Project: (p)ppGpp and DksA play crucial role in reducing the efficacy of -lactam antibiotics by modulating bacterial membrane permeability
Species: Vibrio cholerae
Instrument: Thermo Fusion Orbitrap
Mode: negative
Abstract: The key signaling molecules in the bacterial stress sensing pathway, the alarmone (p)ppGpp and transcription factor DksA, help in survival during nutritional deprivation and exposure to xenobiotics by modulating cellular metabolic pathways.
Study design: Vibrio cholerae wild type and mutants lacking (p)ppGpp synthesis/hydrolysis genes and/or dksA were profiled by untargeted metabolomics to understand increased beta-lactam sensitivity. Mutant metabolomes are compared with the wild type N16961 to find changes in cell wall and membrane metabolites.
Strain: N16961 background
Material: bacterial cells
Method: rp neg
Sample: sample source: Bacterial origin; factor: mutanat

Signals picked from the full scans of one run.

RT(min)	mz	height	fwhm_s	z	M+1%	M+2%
3.15	282.880	3.4e3	34	-	-	-
3.18	128.959	2.4e4	51	-	-	-
3.18	112.999	1.7e4	299	-	-	-
3.18	129.936	9.8e3	138	-	-	-
3.18	119.907	8.6e3	101	-	-	-
3.18	370.886	5.9e3	94	-	-	-
3.18	177.845	3.8e3	35	-	-	-
3.18	509.796	3.8e3	14	-	-	-
3.18	186.934	3.4e3	18	-	-	-
3.18	240.929	3.4e3	16	-	-	-
3.18	297.827	3.2e3	12	-	-	-
3.21	192.929	2.9e4	25	-	-	-
3.21	223.840	9.2e3	87	-	-	-
3.21	488.829	7.1e3	88	-	-	-
3.21	281.854	4.9e3	64	-	-	-
3.21	507.876	4.0e3	76	-	-	-
3.21	385.868	3.8e3	14	-	-	-
3.21	438.874	2.8e3	14	-	-	-
3.21	628.057	2.6e3	9	-	-	-
3.21	289.890	2.4e3	14	-	-	-
3.24	161.850	1.2e4	99	-	-	-
3.24	177.040	4.1e3	51	-	-	-
3.24	191.932	4.0e3	42	-	-	-
3.24	339.992	3.8e3	41	-	-	-
3.24	223.902	3.7e3	16	-	-	-
3.24	172.098	3.3e3	16	-	-	-
3.24	257.955	3.2e3	37	-	-	-
3.24	139.015	3.2e3	9	-	-	-
3.24	139.040	3.1e3	19	-	-	-
3.24	332.922	3.0e3	18	-	-	-
3.27	91.014	1.3e4	18	-	-	-
3.27	172.868	5.6e3	71	-	-	-
3.27	121.904	3.8e3	42	-	-	-
3.27	437.832	3.5e3	18	-	-	-
3.27	257.919	3.3e3	9	-	-	-
3.27	169.087	3.0e3	27	-	-	-
3.27	111.009	3.0e3	28	-	-	-
3.30	395.909	5.9e3	39	-	-	-
3.30	343.894	5.4e3	96	-	-	-
3.30	244.885	4.1e3	16	-	-	-
3.30	250.921	3.9e3	46	-	-	-
3.30	141.019	3.0e3	16	-	-	-
3.30	524.866	2.4e3	25	-	-	-
3.33	219.863	8.7e3	103	-	-	-
3.33	125.035	5.3e3	7	-	-	-
3.33	247.893	4.7e3	11	-	-	-
3.33	574.760	3.2e3	16	-	-	-
3.33	151.040	2.8e3	16	-	-	-
3.33	162.933	2.8e3	28	-	-	-
3.36	274.141	7.1e3	7	-	-	-
3.36	203.844	5.3e3	96	-	-	-
3.36	85.029	4.9e3	11	-	-	-
3.36	106.944	3.7e3	37	-	-	-
3.36	443.831	3.2e3	32	-	-	-
3.38	213.038	1.6e4	7	-	-	-
3.38	156.895	4.5e3	142	-	-	-
3.38	456.879	4.5e3	94	-	-	-
3.38	324.943	3.9e3	44	-	-	-
3.38	161.876	3.7e3	115	-	-	-
3.41	257.078	3.0e4	9	1	18	-
3.41	132.868	2.8e4	16	-	-	-
3.41	269.845	7.5e3	99	-	-	-
3.41	201.113	3.4e3	57	-	-	-
3.41	475.838	3.3e3	37	-	-	-
3.41	230.028	3.3e3	7	-	-	-
3.41	91.054	3.1e3	28	-	-	-
3.41	214.953	2.6e3	16	-	-	-
3.44	134.047	3.0e4	34	-	-	-
3.44	90.993	1.2e4	21	-	-	-
3.44	169.834	6.9e3	34	-	-	-
3.44	365.849	4.1e3	34	-	-	-
3.44	438.874	3.0e3	16	-	-	-
3.44	208.977	2.3e3	16	-	-	-
3.47	201.906	1.1e4	163	-	-	-
3.47	439.889	9.5e3	99	-	-	-
3.47	332.147	5.2e3	7	-	-	-
3.47	360.971	3.6e3	14	-	-	-
3.47	407.850	3.1e3	16	-	-	-
3.50	146.923	2.1e4	23	-	-	-
3.50	388.891	7.3e3	34	-	-	-
3.50	190.888	4.8e3	133	-	-	-
3.50	124.040	4.6e3	134	-	-	-
3.50	165.844	3.2e3	27	-	-	-
3.50	112.004	3.2e3	21	-	-	-
3.50	158.893	2.0e3	19	-	-	-
3.53	136.863	1.0e4	51	-	-	-
3.53	289.886	8.2e3	113	-	-	-
3.53	297.901	5.8e3	142	-	-	-
3.53	511.793	4.6e3	46	-	-	-
3.53	215.887	4.2e3	32	-	-	-
3.53	174.887	4.1e3	81	-	-	-
3.53	223.902	4.0e3	11	-	-	-
3.53	617.225	3.5e3	73	-	-	-
3.53	257.919	3.3e3	21	-	-	-
3.53	420.869	3.3e3	16	-	-	-
3.53	246.965	3.2e3	12	-	-	-
3.53	181.072	3.1e3	19	-	-	-
3.53	687.108	3.0e3	9	-	-	-
3.53	560.794	2.5e3	14	-	-	-
3.56	371.901	2.7e4	101	-	-	-
3.56	350.072	1.4e4	7	-	-	-
3.56	367.062	9.8e3	7	-	-	-
3.56	188.056	9.0e3	7	-	-	-
3.56	170.046	8.1e3	7	-	-	-
3.56	375.844	4.9e3	103	-	-	-
3.56	171.103	4.3e3	51	-	-	-
3.56	374.907	3.9e3	42	-	-	-
3.56	176.960	3.4e3	12	-	-	-
3.56	314.852	3.0e3	25	-	-	-
3.59	132.868	2.7e4	9	-	-	-
3.59	91.235	6.4e3	16	-	-	-
3.59	188.933	6.2e3	99	-	-	-
3.59	118.904	5.7e3	7	-	-	-
3.59	343.867	5.4e3	90	-	-	-
3.59	136.892	4.1e3	48	-	-	-
3.59	168.949	3.8e3	23	-	-	-
3.59	537.901	3.4e3	9	-	-	-
3.59	181.947	3.2e3	25	-	-	-
3.59	90.953	3.0e3	28	-	-	-
3.59	343.906	2.9e3	14	-	-	-
3.62	127.015	1.8e4	434	-	-	-
3.62	403.879	5.8e3	143	-	-	-
3.62	323.909	5.7e3	55	-	-	-
3.62	446.906	5.7e3	48	-	-	-
3.62	116.907	5.4e3	7	-	-	-
3.62	511.853	4.8e3	94	-	-	-
3.62	155.866	4.3e3	27	-	-	-
3.62	325.906	3.6e3	28	-	-	-
3.62	152.925	3.0e3	28	-	-	-
3.65	749.133	4.5e3	25	-	-	-
3.65	118.932	4.0e3	39	-	-	-
3.65	125.024	3.3e3	14	-	-	-
3.65	255.918	2.9e3	12	-	-	-
3.68	378.098	9.9e3	7	-	-	-
3.68	123.009	7.7e3	280	-	-	-
3.68	361.872	5.4e3	115	-	-	-
3.68	359.871	4.7e3	19	-	-	-
3.68	365.889	4.7e3	32	-	-	-
3.68	266.851	4.1e3	37	-	-	-
3.68	462.879	3.9e3	34	-	-	-
3.68	556.816	3.8e3	37	-	-	-
3.68	240.929	3.7e3	25	-	-	-
3.68	703.139	3.0e3	19	-	-	-
3.68	385.880	2.4e3	16	-	-	-
3.71	134.047	2.8e4	16	-	-	-
3.71	209.949	1.5e4	163	-	-	-
3.71	126.881	5.1e3	189	-	-	-
3.71	528.843	4.0e3	18	-	-	-
3.71	398.887	3.5e3	21	-	-	-
3.71	189.861	3.3e3	14	-	-	-
3.71	146.046	3.3e3	34	-	-	-
3.71	316.875	3.2e3	12	-	-	-
3.74	132.868	2.9e4	12	-	-	-
3.74	678.096	2.9e4	41	1	23	-
3.74	208.936	6.7e3	71	-	-	-
3.74	376.067	6.7e3	7	-	-	-
3.74	261.813	4.2e3	65	-	-	-
3.74	185.046	3.9e3	14	-	-	-
3.74	385.868	3.3e3	12	-	-	-
3.74	276.924	2.8e3	14	-	-	-
3.74	159.887	2.8e3	16	-	-	-
3.77	127.040	2.2e4	9	-	-	-
3.77	230.028	2.0e4	7	-	-	-
3.77	307.891	1.7e4	103	-	-	-
3.77	172.868	6.4e3	32	-	-	-
3.77	346.056	5.7e3	16	-	-	-
3.77	143.865	5.3e3	172	-	-	-
3.77	90.774	3.9e3	11	-	-	-
3.77	224.827	3.4e3	41	-	-	-
3.80	128.035	2.4e4	264	-	-	-
3.80	91.014	1.5e4	35	-	-	-
3.80	85.029	5.2e3	18	-	-	-
3.80	507.876	4.5e3	12	-	-	-
3.80	300.902	4.1e3	37	-	-	-
3.80	387.876	3.5e3	25	-	-	-
3.80	546.609	3.3e3	9	-	-	-
3.83	90.993	1.4e4	18	-	-	-
3.83	551.083	8.1e3	23	2	53	-
3.83	163.929	5.7e3	135	-	-	-
3.83	362.941	5.5e3	41	-	-	-
3.83	350.928	4.9e3	83	-	-	-
3.83	334.880	4.1e3	37	-	-	-
3.86	535.618	1.2e4	14	-	-	-
3.86	178.087	8.0e3	27	-	-	-
3.89	215.054	2.9e4	9	-	-	-
3.89	217.119	1.0e4	12	-	-	-
3.89	91.235	9.4e3	12	-	-	-
3.89	238.109	6.8e3	28	-	-	-
3.89	158.847	4.1e3	103	-	-	-
3.89	664.118	3.8e3	9	-	-	-
3.92	596.171	2.1e4	7	-	-	-
3.92	689.088	1.2e4	34	-	-	-
3.92	135.031	9.3e3	9	-	-	-
3.92	169.087	3.7e3	11	-	-	-
3.95	440.088	2.0e4	12	-	-	-
3.95	593.156	1.1e4	7	-	-	-
3.95	162.940	3.3e3	18	-	-	-
3.97	465.040	2.2e4	14	-	-	-
3.97	376.067	2.0e4	7	-	-	-
3.97	385.108	1.1e4	11	-	-	-
